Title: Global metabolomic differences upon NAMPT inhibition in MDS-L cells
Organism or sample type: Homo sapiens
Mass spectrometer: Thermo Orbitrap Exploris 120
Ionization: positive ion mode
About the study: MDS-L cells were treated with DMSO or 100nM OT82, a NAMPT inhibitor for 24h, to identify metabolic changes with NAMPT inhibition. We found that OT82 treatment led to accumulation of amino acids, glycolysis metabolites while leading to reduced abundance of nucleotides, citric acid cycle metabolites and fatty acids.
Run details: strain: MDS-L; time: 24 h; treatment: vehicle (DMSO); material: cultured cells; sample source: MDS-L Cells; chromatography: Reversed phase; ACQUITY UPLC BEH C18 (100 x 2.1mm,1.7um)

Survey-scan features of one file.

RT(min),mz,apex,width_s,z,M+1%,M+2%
2.23,456.354,6.7e4,1,-,-,-
2.23,369.261,4.1e4,3,-,-,-
2.23,205.159,4.0e4,4,-,-,-
2.23,329.361,3.4e4,2,-,-,-
2.23,115.964,2.4e4,4,-,-,-
2.24,235.133,5.0e4,2,-,-,-
2.24,408.332,5.0e4,1,-,-,-
2.24,406.244,4.1e4,1,-,-,-
2.24,751.547,3.3e4,4,-,-,-
2.24,558.364,3.2e4,2,-,-,-
2.24,323.220,2.8e4,3,-,-,-
2.24,228.196,2.7e4,6,-,-,-
2.24,807.573,2.6e4,5,-,-,-
2.24,154.967,2.5e4,4,-,-,-
2.24,337.105,2.2e5,1,-,-,-
2.24,99.014,1.5e5,5,-,-,-
2.24,88.509,8.7e4,3,-,-,-
2.24,323.162,8.0e4,2,-,-,-
2.24,412.327,6.4e4,1,-,-,-
2.24,343.212,5.9e4,5,-,-,-
2.24,288.253,5.6e4,2,-,-,-
2.24,417.283,5.1e4,1,-,-,-
2.24,376.357,5.1e4,2,-,-,-
2.24,230.211,4.5e4,2,-,-,-
2.24,91.505,4.4e4,4,-,-,-
2.24,87.004,4.3e4,3,-,-,-
2.24,187.148,3.8e4,2,-,-,-
2.24,156.991,3.1e4,4,-,-,-
2.24,504.360,2.9e4,2,-,-,-
2.24,457.314,2.9e4,4,-,-,-
2.24,121.065,2.4e4,3,-,-,-
2.25,302.233,4.3e5,2,1,17,-
2.25,330.264,4.0e5,2,1,21,-
2.25,285.206,1.5e5,2,1,21,-
2.25,329.230,1.2e5,2,-,-,-
2.25,319.188,4.9e4,2,-,-,-
2.25,223.169,4.8e4,2,-,-,-
2.25,108.068,4.8e4,1,-,-,-
2.25,112.520,4.6e4,2,-,-,-
2.25,125.071,4.5e4,7,-,-,-
2.25,166.097,4.1e4,9,-,-,-
2.25,367.246,4.1e4,4,-,-,-
2.25,116.071,3.8e4,4,-,-,-
2.25,679.461,3.7e4,2,-,-,-
2.25,574.301,3.7e4,1,-,-,-
2.25,781.557,3.5e4,5,-,-,-
2.25,139.963,3.3e4,5,-,-,-
2.25,227.201,3.2e4,3,-,-,-
2.25,368.301,2.6e4,1,-,-,-
2.25,501.340,2.4e4,3,-,-,-
2.25,101.071,1.1e5,1,-,-,-
2.25,249.182,6.5e4,3,-,-,-
2.25,209.013,3.0e4,5,-,-,-
2.25,383.204,2.9e4,5,-,-,-
2.25,111.969,2.7e4,3,-,-,-
2.25,362.853,2.5e4,4,-,-,-
2.25,488.301,5.1e4,2,1,48,-
2.25,109.524,3.1e4,5,-,-,-
2.25,305.209,2.9e4,5,-,-,-
2.25,213.142,2.5e4,8,-,-,-
2.26,159.969,1.4e5,5,-,-,-
2.26,369.183,1.3e5,1,-,-,-
2.26,386.209,1.1e5,1,-,-,-
2.26,680.481,5.6e4,3,1,42,-
2.26,361.233,5.1e4,2,-,-,-
2.26,299.258,4.5e4,2,-,-,-
2.26,475.289,3.6e4,4,-,-,-
2.26,321.240,3.5e4,5,-,-,-
2.26,277.177,3.3e4,3,-,-,-
2.26,734.571,3.2e4,5,-,-,-
2.26,766.538,2.4e4,5,-,-,-
2.26,326.378,2.9e5,2,1,23,-
2.26,391.165,2.4e5,1,-,-,-
2.26,450.217,1.9e5,1,1,23,31
2.26,99.512,1.8e5,4,-,-,-
2.26,427.141,1.4e5,1,1,16,34
2.26,327.214,1.2e5,7,-,-,-
2.26,193.122,1.1e5,2,-,-,-
2.26,149.060,5.9e4,1,-,-,-
2.26,281.248,3.4e4,4,-,-,-
2.26,452.358,2.5e4,2,-,-,-
2.27,209.154,1.3e5,2,-,-,-
2.27,182.009,1.0e5,2,-,-,-
2.27,685.436,9.1e4,6,1,45,18
2.27,199.169,8.3e4,2,-,-,-
2.27,179.093,8.2e4,2,-,-,-
2.27,111.117,4.2e4,2,-,-,-
2.27,291.193,3.6e4,4,-,-,-
2.27,323.123,3.5e4,1,-,-,-
2.27,105.520,2.8e4,1,-,-,-
2.27,83.061,3.2e5,1,-,-,-
2.27,119.086,4.6e4,5,-,-,-
2.28,502.317,9.6e4,2,1,35,-
2.28,314.269,3.1e4,6,-,-,-
2.28,244.227,2.6e4,1,-,-,-
2.28,570.239,7.2e4,1,-,-,-
2.28,547.162,3.8e4,1,-,-,-
2.28,663.454,3.7e4,4,-,-,-
2.28,468.390,3.6e4,3,-,-,-
2.28,473.345,2.9e4,3,-,-,-
2.28,435.178,2.8e4,5,-,-,-
2.28,424.363,2.6e4,4,-,-,-
2.29,284.331,2.5e5,5,1,21,-
2.29,444.274,6.6e4,1,-,-,-
2.29,429.319,3.5e4,3,-,-,-
2.29,357.225,2.8e4,5,-,-,-
2.29,281.165,2.6e4,1,-,-,-
2.29,385.293,3.1e4,3,-,-,-
2.29,344.280,5.4e4,3,-,-,-
2.30,444.251,1.4e5,1,1,28,-
2.30,421.175,8.2e4,1,-,-,-
2.30,449.295,5.2e4,10,-,-,-
2.30,333.204,3.6e4,2,-,-,-
2.30,548.291,3.6e4,1,-,-,-
2.30,358.368,2.0e5,3,1,27,-
2.30,321.204,1.8e5,3,1,19,-
2.30,602.448,3.3e4,2,-,-,-
2.30,115.075,3.3e4,2,-,-,-
2.30,113.096,3.2e4,1,-,-,-
2.30,316.248,2.9e4,3,-,-,-
2.30,356.280,2.6e4,5,-,-,-
2.31,478.236,2.8e5,1,1,29,29
2.31,708.512,1.5e5,7,1,56,-
2.31,251.128,7.3e4,2,-,-,-
2.31,455.160,4.9e4,1,-,-,-
2.31,433.178,4.8e4,1,-,-,-
2.31,450.204,4.4e4,1,-,-,-
2.31,558.422,4.3e4,2,-,-,-
2.31,263.128,3.6e4,2,-,-,-
2.31,421.199,2.9e4,2,-,-,-
2.31,407.183,2.5e5,2,1,25,-
2.31,430.259,2.4e5,2,1,27,-
2.31,342.337,1.9e5,4,1,23,-
2.31,178.068,3.2e4,1,-,-,-
2.31,423.157,2.4e4,1,-,-,-
2.32,342.300,7.5e4,2,-,-,-
2.32,110.071,7.0e4,5,-,-,-
2.32,319.224,6.8e4,2,-,-,-
2.32,113.107,6.3e4,2,-,-,-
2.32,98.072,6.2e4,3,-,-,-
2.32,514.395,5.3e4,1,-,-,-
2.32,685.204,2.5e4,8,-,-,-
2.32,419.183,1.9e5,2,1,25,-
2.32,414.228,1.8e5,2,1,25,-
2.32,470.369,5.2e4,2,-,-,-
2.33,397.201,5.7e4,2,-,-,-
2.33,426.343,5.3e4,2,-,-,-
2.33,408.363,3.8e4,2,1,43,-
2.33,440.243,2.6e4,2,-,-,-
2.33,271.227,2.5e4,2,-,-,-
2.33,475.324,2.4e4,3,-,-,-
2.33,209.154,1.7e5,1,-,-,-
2.33,431.298,5.7e4,2,-,-,-
2.33,194.154,5.3e4,4,-,-,-
2.34,368.352,1.8e5,3,-,-,-
2.34,358.296,1.1e5,4,1,18,-
2.34,387.272,1.1e5,2,-,-,-
2.34,382.316,6.2e4,1,-,-,-
2.34,410.348,2.4e4,1,-,-,-
2.34,343.246,1.3e5,2,1,22,-
2.34,366.322,4.9e4,2,-,-,-
2.34,338.290,4.4e4,2,-,-,-
2.34,391.165,4.4e4,1,-,-,-
2.34,321.263,2.6e4,1,-,-,-
2.34,145.170,2.6e4,7,-,-,-
2.34,299.219,2.0e5,1,1,12,-
2.34,309.326,1.4e5,3,1,20,-
2.34,312.230,9.4e4,2,-,-,-
2.34,241.177,9.1e4,2,-,-,-
2.34,322.295,8.6e4,1,-,-,-
2.34,289.154,7.9e4,1,-,-,-
2.34,159.969,7.3e4,1,-,-,-
2.34,141.102,3.9e4,8,-,-,-
2.34,277.237,2.4e4,1,-,-,-
2.35,83.060,3.8e5,1,-,-,-
2.35,267.172,2.3e5,2,1,14,-
2.35,123.079,1.6e5,3,-,-,-
2.35,101.071,1.1e5,1,-,-,-
2.35,95.061,8.3e4,1,-,-,-
2.35,99.512,6.5e4,2,-,-,-
2.35,219.196,4.7e4,1,-,-,-
2.35,70.065,4.4e4,3,-,-,-
2.35,82.053,3.6e4,2,-,-,-
2.35,235.169,7.2e4,1,-,-,-
2.35,371.327,3.9e4,2,-,-,-
2.35,313.238,3.7e4,3,-,-,-
2.35,115.123,3.2e4,7,-,-,-
2.35,768.493,3.0e4,2,-,-,-
2.35,242.096,3.0e4,4,-,-,-
2.36,730.245,4.6e4,6,-,-,-
2.36,91.055,8.5e4,4,-,-,-
2.36,90.008,4.7e4,3,-,-,-
2.36,134.097,3.9e4,4,-,-,-
2.36,204.138,2.7e4,2,-,-,-
2.36,686.202,2.5e4,2,-,-,-
2.37,707.170,1.6e5,5,1,66,56
2.37,268.300,8.5e4,4,-,-,-
2.37,393.309,6.1e4,2,-,-,-
2.37,243.942,4.5e4,10,-,-,-
2.37,90.216,4.2e4,4,-,-,-
